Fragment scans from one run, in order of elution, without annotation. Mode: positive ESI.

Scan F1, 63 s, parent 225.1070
90.9461 8
100.0382 9
101.0334 11
109.0603 7
114.0885 7
134.8967 11
146.0562 6
149.0145 9
154.9393 7
157.9895 22
163.0810 7
174.9695 8
178.0872 8
183.0659 7
183.1021 7
183.9814 9
185.9947 11
186.0756 10
191.1417 9
198.0535 7
201.9724 7
202.0152 8
202.0393 7
204.0956 8
207.0915 7
209.1193 7
223.0435 8
225.1093 100

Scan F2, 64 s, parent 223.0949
84.0862 11
88.9321 7
92.0592 7
106.0792 8
123.0706 7
125.0948 9
141.9567 6
143.0013 5
143.1064 6
156.0493 7
163.0070 6
167.0708 5
173.0380 10
177.0921 5
177.9701 11
179.1090 6
182.9589 7
183.0477 6
188.0873 11
192.0682 5
205.0903 5
205.1229 5
207.0673 5
223.0916 100

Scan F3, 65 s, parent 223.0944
112.0843 10
126.0586 12
131.9778 8
135.0778 6
149.0628 8
158.1169 6
165.0526 10
175.0644 10
178.1199 7
179.0088 8
180.9682 7
182.9835 6
200.0449 9
206.0737 8
206.1150 7
213.0813 13
220.9816 8
223.0961 100

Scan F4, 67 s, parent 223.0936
88.0463 4
105.0344 3
106.0212 4
118.9212 3
141.9665 4
155.9729 6
157.0341 4
158.0581 6
161.0953 3
163.0642 4
169.0179 6
169.1098 3
174.0770 6
176.9695 5
182.9855 5
183.9697 4
193.1600 6
205.0870 4
207.0531 3
207.0956 4
207.9495 5
223.0903 100

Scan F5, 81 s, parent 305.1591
93.0321 26
109.0639 27
137.0562 100
138.0653 38
153.0639 42
155.1060 32
172.9890 28
181.0540 26
187.0053 30
187.0564 42
207.0653 28
215.0373 23
220.9731 30
235.0111 38
235.0461 49
239.0702 64
243.1123 27
244.9822 26
246.1075 37
257.0680 53
259.0214 62
263.0187 28
273.1099 23
285.0236 65
286.0097 31
287.0800 31
303.1546 31
303.2308 33

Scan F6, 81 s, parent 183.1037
89.9390 4
90.9469 10
93.0679 8
97.0655 5
99.0419 13
113.9650 17
114.9660 5
116.9214 5
118.9224 5
119.0783 5
123.0819 19
125.0588 40
131.9718 6
132.9472 5
133.0264 14
137.0594 10
137.0939 11
141.0826 5
141.9273 4
141.9572 48
142.9644 9
151.0376 4
153.0115 5
153.9522 4
155.1043 13
159.9686 60
165.0892 35
183.0999 100

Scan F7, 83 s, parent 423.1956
116.9626 6
137.0589 4
139.0355 4
165.0166 4
183.1188 4
197.0416 5
201.0094 4
215.0267 5
223.0926 100
224.0955 11
225.1077 24
226.1147 16
241.0265 4
255.1246 4
265.1006 4
276.9769 5
281.0046 4
284.0807 6
284.9769 5
300.1646 4
331.0576 4
336.0433 4
355.1890 4
360.2191 5
389.0448 6
393.0549 5
393.2278 4
407.0468 5

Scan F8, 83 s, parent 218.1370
84.0771 5
99.0411 6
113.0568 5
127.0757 4
136.9734 6
139.0403 4
139.0766 8
141.0843 5
144.0810 13
155.1021 5
165.0899 7
173.1016 6
182.1230 5
183.0628 5
183.1024 100
184.1078 8
186.9989 5
189.0408 4
196.9203 5
201.1087 12

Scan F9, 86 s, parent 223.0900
121.1064 1
131.0207 1
140.9885 1
164.0821 1
169.0525 3
190.0720 2
191.0695 1
205.0779 2
207.0708 1
207.1061 2
207.1360 1
219.0580 2
221.1729 1
223.0928 100

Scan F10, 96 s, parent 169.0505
81.0319 1
84.9608 1
93.0319 1
93.0692 1
100.9883 1
109.0277 8
109.0666 2
111.0422 2
120.9933 1
125.0593 1
126.0312 13
131.9742 2
135.0565 2
138.0332 1
139.0317 2
141.0537 36
141.0896 1
142.0558 2
151.0390 4
151.0757 2
153.0899 1
154.9334 1
169.0490 100

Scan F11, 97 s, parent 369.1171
85.0258 10
139.0760 7
150.0893 6
171.0999 10
178.0912 6
185.0831 6
187.0650 11
187.1292 8
188.8870 8
189.0171 6
217.0298 10
220.1722 6
223.0950 11
237.1078 5
239.0603 6
249.0707 10
257.0103 7
276.0182 7
292.0921 7
299.1629 7
309.0841 6
309.9620 7
313.0383 8
322.1232 7
326.4005 6
367.1142 14
367.3021 14
369.1173 100

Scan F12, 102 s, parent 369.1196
115.0854 10
125.0581 19
128.0679 7
147.0858 8
163.0279 10
168.0785 6
171.0599 7
187.1396 13
189.0447 16
204.8669 7
207.0179 7
207.0573 8
209.0763 7
211.0913 8
222.0751 8
223.0943 16
224.0986 8
233.0640 7
245.1270 8
250.0749 7
277.0881 12
279.1206 7
281.1134 9
305.0784 7
307.1124 8
321.1185 26
326.0143 7
369.1187 100

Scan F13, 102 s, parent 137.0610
122.0385 9
123.0083 7
137.0582 100

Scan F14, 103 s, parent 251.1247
84.0408 5
94.0703 5
109.0632 5
149.0651 3
154.9991 6
169.9880 4
173.0468 4
177.1123 5
179.0714 4
184.0747 4
190.0729 5
200.0608 6
202.1199 7
206.9774 3
219.8788 3
220.0808 5
229.0593 9
238.2788 6
247.0340 3
251.1243 100

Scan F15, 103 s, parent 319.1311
109.0265 73
127.0366 73
181.0479 43
185.0798 100
191.0298 65
205.1137 84
210.1062 95
213.0801 51
239.0651 62
240.0710 62
242.0813 65
257.0652 59
259.0559 86
261.1264 78
262.9620 54
280.0034 73
288.0229 68
300.0997 73
303.9397 73
317.0479 57
317.2289 65

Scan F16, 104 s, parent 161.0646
89.0189 7
104.0295 8
113.9606 9
115.0625 5
116.9695 6
126.0387 16
129.9590 10
138.0433 7
139.0551 24
142.1046 5
145.0127 7
161.0640 100

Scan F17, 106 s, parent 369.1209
127.0465 47
139.0043 57
151.0413 57
151.1077 57
155.0799 51
157.0502 45
188.1355 53
199.0038 63
206.1473 51
206.9713 65
207.0637 61
209.0797 100
220.1063 51
224.9818 61
229.0683 43
239.0571 57
242.0213 65
250.1447 51
250.9936 47
261.0339 55
283.1042 51
309.1356 43
321.1245 43
326.2099 45
334.2405 51
339.3317 49
341.0667 71
367.0891 80

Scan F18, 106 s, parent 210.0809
93.0324 40
95.0474 33
109.0982 23
115.0723 36
123.0823 26
127.1146 42
140.0462 22
148.0789 36
151.1111 47
153.0902 72
155.0644 31
163.0728 26
167.0245 42
168.9441 35
169.1191 100
171.9870 35
183.1080 27
185.9994 24
187.0567 63
191.1047 23
193.0450 40
195.0926 50
197.0163 33
210.0799 35

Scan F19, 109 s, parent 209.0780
90.9484 5
109.0647 6
133.1031 13
135.0771 6
137.0470 9
163.0370 10
169.9702 4
170.0567 9
185.0436 6
198.1007 6
209.0797 100

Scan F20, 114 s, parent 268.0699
91.0535 23
97.0691 28
97.9669 24
138.0518 28
139.0411 33
153.0561 47
156.9586 23
158.9733 43
159.0354 28
169.0458 36
170.0807 26
182.9812 27
184.0820 32
185.0812 78
187.0018 27
190.0704 41
207.0650 39
209.1138 100
209.9459 25
211.0914 24
214.9706 26
217.0410 26
223.0597 40
241.9427 36
257.9596 29
258.1051 39
259.0632 57
268.0730 35

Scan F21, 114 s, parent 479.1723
85.0283 23
133.0478 19
145.0520 23
163.0403 13
167.0728 16
178.0588 16
185.0774 76
194.0590 50
195.0666 15
197.0824 59
198.0829 11
209.0789 100
210.0919 10
227.0905 93
228.0914 13
251.0917 24
251.1240 33
252.1292 15
263.0890 22
281.1024 70
282.0994 14
293.0985 11
295.1113 11
299.1057 10
299.1242 11
311.1145 13
317.1003 12
317.1309 15

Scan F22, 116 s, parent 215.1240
84.9602 3
97.0653 6
99.0436 5
110.1078 5
129.0505 3
139.1127 3
140.1440 3
141.9816 6
155.1061 8
157.0485 3
163.0741 4
164.0406 5
168.0708 3
179.0472 3
179.1019 8
182.1088 5
186.0722 3
188.9787 3
193.0044 5
197.0888 3
197.1173 9
198.1478 8
199.0783 4
203.0776 3
205.0193 4
213.1048 4
215.1257 100

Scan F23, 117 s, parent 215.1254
97.0661 2
109.0983 4
113.9640 3
122.0494 4
128.9823 2
135.0377 2
136.0848 3
137.0950 3
142.0983 4
146.9945 3
155.1013 8
157.0892 2
158.0676 3
168.0768 10
168.9814 3
169.0909 4
173.0400 3
176.1016 4
178.0758 4
181.0867 2
183.0388 2
186.0732 4
197.1165 3
198.9969 2
199.0823 3
215.1262 100

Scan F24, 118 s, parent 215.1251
85.0290 4
128.9825 4
129.0903 3
146.9743 4
149.9326 4
151.1167 5
154.0473 4
157.0883 4
157.1041 5
167.0372 3
167.0652 5
168.0672 4
173.0989 5
179.0891 4
185.0388 6
187.0830 5
193.0028 3
195.0243 4
195.0660 3
196.0041 3
196.1043 6
198.1532 4
199.0665 4
203.0203 3
205.9158 4
215.1249 100

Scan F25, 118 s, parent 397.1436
97.0703 7
132.9592 6
138.0434 5
160.0919 5
167.0711 14
168.0745 6
168.0998 6
175.1490 7
183.0682 5
187.9978 5
200.9873 8
228.0610 6
228.9016 6
234.0269 4
235.1066 6
235.1432 6
246.1261 5
265.1032 4
268.0681 7
300.1066 5
308.9783 5
311.1101 5
315.1113 7
324.9844 4
331.0464 5
341.0248 5
356.9887 5
397.1493 100

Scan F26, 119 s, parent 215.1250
99.0607 4
100.0725 4
119.9995 4
128.9799 4
131.9396 4
136.0857 4
138.0590 5
139.0715 6
146.9997 4
148.0463 4
153.1214 5
155.1080 6
155.1326 4
164.0784 7
167.0734 7
168.0821 6
170.0716 5
178.1306 3
180.0348 8
182.0236 5
184.0534 6
187.1077 5
192.9937 4
194.9730 5
196.1075 5
197.1106 7
198.1483 7
215.1253 100

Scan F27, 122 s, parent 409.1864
82.0667 8
125.0974 8
181.0415 8
185.0824 15
189.0443 11
191.0427 8
191.0997 12
207.0538 9
216.0683 9
218.2707 8
223.0753 9
223.0978 15
232.0558 10
233.0751 8
237.1049 10
241.1449 9
245.0376 11
248.0100 12
251.1277 27
276.1421 14
278.1559 13
301.8219 9
322.1554 10
332.1135 8
365.1395 16
391.1461 12
403.0267 8
409.1847 100

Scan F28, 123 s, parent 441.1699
125.0992 7
127.1099 6
137.0942 6
155.0463 8
170.9915 6
184.9815 6
185.0313 7
185.0834 8
187.0346 6
241.1403 14
244.0204 8
244.0653 6
244.7484 8
251.1243 10
254.1440 6
255.1252 12
255.1712 6
259.0252 7
265.0184 7
267.0811 7
271.0317 7
276.1634 7
281.1302 9
286.0802 6
349.9818 8
369.8027 6
438.2601 11
441.1703 100

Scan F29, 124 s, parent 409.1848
97.0638 4
139.0060 4
151.0361 4
167.0661 4
184.0633 5
185.1175 4
187.0820 4
209.0923 5
218.0524 4
223.0410 4
233.0716 5
241.1035 4
241.1479 4
244.0344 4
248.0645 4
251.1273 5
258.0819 4
263.0858 5
266.0456 4
268.0757 4
279.0114 4
282.0268 5
321.1137 5
335.1656 7
365.1513 16
367.0523 4
391.1895 5
409.1827 100

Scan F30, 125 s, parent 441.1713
95.0217 16
132.9535 9
137.0551 13
141.0891 10
151.0398 9
167.0276 11
198.1060 13
200.1326 11
210.0858 11
224.8346 10
232.1386 9
236.1080 10
238.0654 10
239.0660 14
246.9682 10
251.1225 28
253.1407 11
267.1281 11
271.0404 9
281.0899 11
295.0513 12
325.0880 11
332.0278 9
349.6593 10
359.8936 9
423.1802 12
439.2011 11
441.1755 100

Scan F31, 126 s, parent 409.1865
86.0957 2
137.0938 2
155.1150 3
171.1174 3
189.9903 3
214.1034 3
223.1362 5
225.1162 2
230.0552 2
241.1404 9
251.1235 4
255.9817 3
267.0255 2
267.1703 3
278.1616 12
281.0505 2
286.1349 2
286.9902 3
300.0721 3
353.1604 3
362.2051 2
368.2284 2
375.1043 3
383.9549 3
391.1945 15
406.6673 3
407.1810 5
409.1880 100

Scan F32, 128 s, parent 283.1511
119.0869 5
125.0890 5
138.0573 10
148.0715 5
149.0419 5
153.1109 6
177.1260 9
181.1267 5
189.0925 5
191.1022 9
194.0390 7
197.1124 5
205.1242 6
207.1021 6
209.1105 5
213.0723 6
219.1371 6
222.1273 5
229.1270 7
241.0111 11
242.0154 5
258.9886 5
259.0235 18
265.1430 34
269.9826 6
277.0401 9
281.1350 38
283.1493 100

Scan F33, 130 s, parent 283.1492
85.0228 4
90.9502 4
95.0832 4
125.0975 4
138.0894 5
139.0367 5
143.0844 6
153.0914 5
166.0741 4
187.1507 7
189.0046 4
193.0131 5
199.0533 5
202.1342 4
204.0196 5
210.9569 5
211.0017 4
219.0558 4
227.1068 5
231.0008 5
236.1774 4
241.0101 9
257.0244 7
259.0185 5
265.1424 29
269.0334 5
281.1365 15
283.1514 100

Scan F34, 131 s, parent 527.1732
82.0682 5
95.0858 7
156.0115 24
217.0684 8
225.1550 6
231.0816 9
255.1405 7
257.1143 9
265.1093 8
267.1625 5
271.0328 14
272.0349 7
279.0197 6
281.1375 18
283.1094 8
283.1500 41
293.6829 6
294.1461 6
297.1289 8
351.1521 6
359.1077 7
367.1433 7
465.0341 6
465.1665 10
467.1538 13
468.8897 6
481.2244 6
527.1788 100

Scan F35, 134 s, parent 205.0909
108.0462 4
117.9587 5
123.0748 4
135.0108 3
140.0212 4
144.0440 6
144.9880 5
147.1180 3
147.8891 4
148.8396 3
154.0549 6
161.0620 20
162.0614 5
163.0127 4
163.0332 5
169.1582 4
174.0734 4
176.0780 6
181.1293 3
183.0760 7
187.0814 4
189.0388 4
199.0047 4
205.0900 100

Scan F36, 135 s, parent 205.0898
84.9979 5
100.9953 4
105.0707 6
111.0790 3
126.0420 5
127.0415 5
141.0922 3
145.0155 7
149.0910 6
161.0667 12
162.0938 3
164.0462 4
166.0071 4
169.0495 4
175.0310 7
180.0526 4
183.0455 4
183.0778 23
186.0882 3
189.1347 3
193.0564 5
196.0852 4
205.0900 100

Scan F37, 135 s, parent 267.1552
87.0399 5
95.0453 6
99.0423 6
129.0524 5
130.9669 6
131.0847 6
140.0772 6
142.0745 7
143.1140 6
145.0712 5
148.1035 7
152.1198 5
152.9405 6
157.0181 6
159.0839 7
166.0849 5
171.0765 7
181.0912 5
187.0742 10
188.0526 4
193.0852 6
205.0664 6
206.1148 5
219.0784 5
237.0335 6
245.0632 6
249.1121 11
267.1578 100

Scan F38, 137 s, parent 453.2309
81.0302 5
138.0700 6
214.0594 6
215.0565 7
223.0608 5
225.1092 10
229.1079 5
231.0840 5
239.1202 10
243.0237 5
251.1175 5
263.1134 5
267.1523 8
273.0800 5
275.0300 5
305.1621 5
324.9779 6
331.0447 5
335.0988 6
362.0983 8
376.0827 8
391.1975 5
391.2577 8
392.1959 6
435.2161 36
450.1783 5
451.2145 30
453.2308 100

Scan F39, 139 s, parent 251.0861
83.0493 35
85.0275 31
128.0605 35
131.0830 42
142.0003 36
146.9316 34
151.0729 47
157.0929 38
170.0522 49
172.0912 36
173.0612 49
175.0466 51
176.0566 39
179.0823 49
183.1011 31
189.0929 28
191.0639 30
192.0906 39
193.0794 62
195.0019 42
201.0060 31
206.0186 35
212.0661 28
232.9945 28
233.1190 32
234.0754 59
242.0826 41
251.0883 100

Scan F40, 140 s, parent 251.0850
107.0480 38
110.0339 67
119.0833 36
139.1160 33
157.0776 31
158.9315 31
175.0727 36
179.0695 44
185.8700 35
187.1429 33
188.0458 56
193.0952 33
194.1876 53
195.1868 58
198.9647 31
199.1017 40
201.0755 42
203.0628 45
209.1545 40
210.0847 58
212.9917 31
214.9966 31
218.0751 69
218.1481 36
232.0757 100
235.1459 31
239.0643 58
247.1321 38

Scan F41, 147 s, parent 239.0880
93.0680 8
99.0417 12
113.0561 5
120.0402 10
135.0493 7
135.1014 6
136.0743 7
141.0406 5
143.9824 6
150.0614 5
151.0341 4
152.1371 9
160.0829 7
165.0926 6
166.0379 6
166.9548 6
174.1437 7
177.0550 5
181.0806 5
185.0382 6
189.1344 6
197.1145 7
204.0495 6
214.1009 9
221.1167 6
222.1588 11
237.0070 7
239.0911 100

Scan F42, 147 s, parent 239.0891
95.0847 8
99.0504 8
101.0616 9
107.0471 6
135.1090 6
153.0862 8
164.0719 7
164.1210 8
165.0660 7
172.9744 6
176.0348 9
177.1173 8
181.0848 10
183.1098 10
192.0552 10
198.0444 11
198.9127 7
199.0059 7
207.1339 10
216.9236 7
221.0515 8
221.0892 10
222.1605 7
222.9883 6
226.0696 13
229.1103 8
235.0952 7
239.0860 100

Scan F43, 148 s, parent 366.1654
84.0566 5
115.0337 5
120.9597 5
145.0638 5
149.0571 10
150.0650 9
163.1177 5
181.1026 7
184.0688 5
189.0884 5
211.0054 5
213.0853 5
234.1223 100
235.1281 20
236.0721 5
238.1407 5
253.0757 5
256.0811 6
260.1248 6
263.1010 5
267.1523 6
268.0525 5
278.8126 5
279.1369 5
280.1197 5
323.1303 5
349.1649 5
353.0699 5

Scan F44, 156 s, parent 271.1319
85.0625 5
96.0887 6
97.0600 5
100.9960 6
111.0451 6
119.0353 6
138.0444 7
145.0179 6
152.0543 6
176.0660 6
181.0512 5
185.0300 6
186.9367 6
187.0794 6
204.0999 6
207.0563 9
207.1394 5
211.1328 5
213.0470 6
227.0840 8
233.0732 6
235.1318 6
241.9458 5
247.0398 6
249.1156 8
250.0319 5
251.0816 7
271.1325 100

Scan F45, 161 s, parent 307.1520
95.0483 5
98.9674 7
103.0266 5
127.0531 5
143.0939 5
144.9581 5
165.0414 6
165.0950 5
181.0494 7
195.0853 6
202.1042 6
213.0184 9
225.1516 5
234.9891 6
248.0676 5
249.0780 6
257.0632 5
260.8443 5
271.1561 5
275.0129 5
277.1165 9
289.1740 7
290.1428 7
291.1058 5
298.0846 6
305.1031 6
305.1417 14
307.1492 100

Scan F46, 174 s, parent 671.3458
137.0612 2
191.0671 3
196.9866 2
222.0823 2
254.9454 2
263.0942 2
267.1702 3
269.0281 2
307.1422 3
321.1627 2
333.0627 2
337.1622 2
345.1104 2
351.1823 2
367.1916 2
368.2116 3
369.2221 2
373.1561 3
383.2097 3
393.0818 2
410.1752 2
542.7461 2
613.3386 21
614.3422 4
615.3381 3
668.3832 2
669.3328 2
671.3470 100

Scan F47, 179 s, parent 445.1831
97.0301 13
101.0557 9
109.0998 9
147.0741 9
149.0604 9
163.0605 8
165.0917 9
187.9985 9
201.1350 9
203.0692 9
218.1447 8
219.0652 9
225.1507 9
249.1501 15
278.0963 10
303.1234 9
305.1070 11
309.2058 14
343.0641 9
353.1480 9
370.6519 11
393.2742 9
405.1105 9
423.1333 11
425.0779 9
436.1717 10
443.2364 31
445.1867 100

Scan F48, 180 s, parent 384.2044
89.0577 4
95.0803 2
133.0805 3
166.0877 7
168.1001 2
171.0946 2
175.0940 2
177.1118 3
189.1022 4
191.1170 3
226.0553 2
228.1082 2
229.0592 2
239.0923 2
239.1389 3
250.1271 2
268.0842 3
278.1429 2
292.1665 2
298.0823 2
306.7452 2
307.1558 3
364.0917 3
375.1641 2
381.2801 2
381.6997 8
382.1858 8
384.2045 100

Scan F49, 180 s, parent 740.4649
87.0441 10
89.0556 20
124.0618 6
133.0805 22
177.1114 9
217.1444 6
233.0769 7
267.1608 8
333.1626 8
351.0734 6
353.1899 7
365.1271 6
370.0850 8
383.2184 6
395.2130 9
447.1364 7
459.1517 7
460.0388 8
496.1550 6
498.2167 8
501.7021 7
557.1686 6
671.1776 7
701.1432 6
723.4401 22
724.4470 11
737.2997 10
740.4693 100

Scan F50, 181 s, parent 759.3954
103.0380 4
121.1041 4
136.0848 5
181.0508 6
193.1266 4
207.0500 7
220.0741 4
245.0812 7
307.1020 5
339.1620 5
342.1349 5
347.1432 7
351.1767 4
351.2138 5
384.0708 4
405.2051 4
445.1006 7
475.0743 4
513.1768 4
515.1899 4
517.1265 4
545.1914 6
575.2431 4
701.3550 4
701.4070 20
702.4055 6
753.6795 4
759.3953 100

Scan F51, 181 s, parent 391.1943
85.0241 9
87.0446 19
95.0482 7
103.0378 7
121.0974 7
137.0589 23
147.0358 8
147.0523 7
147.0765 9
150.0648 9
151.0396 10
163.0663 7
177.1162 7
178.0701 8
187.1062 8
197.0398 8
208.0851 9
247.1112 8
251.1336 8
261.0659 11
261.1350 10
262.1563 8
283.0708 7
285.0749 10
377.2939 9
389.1534 11
389.1937 16
391.1937 100
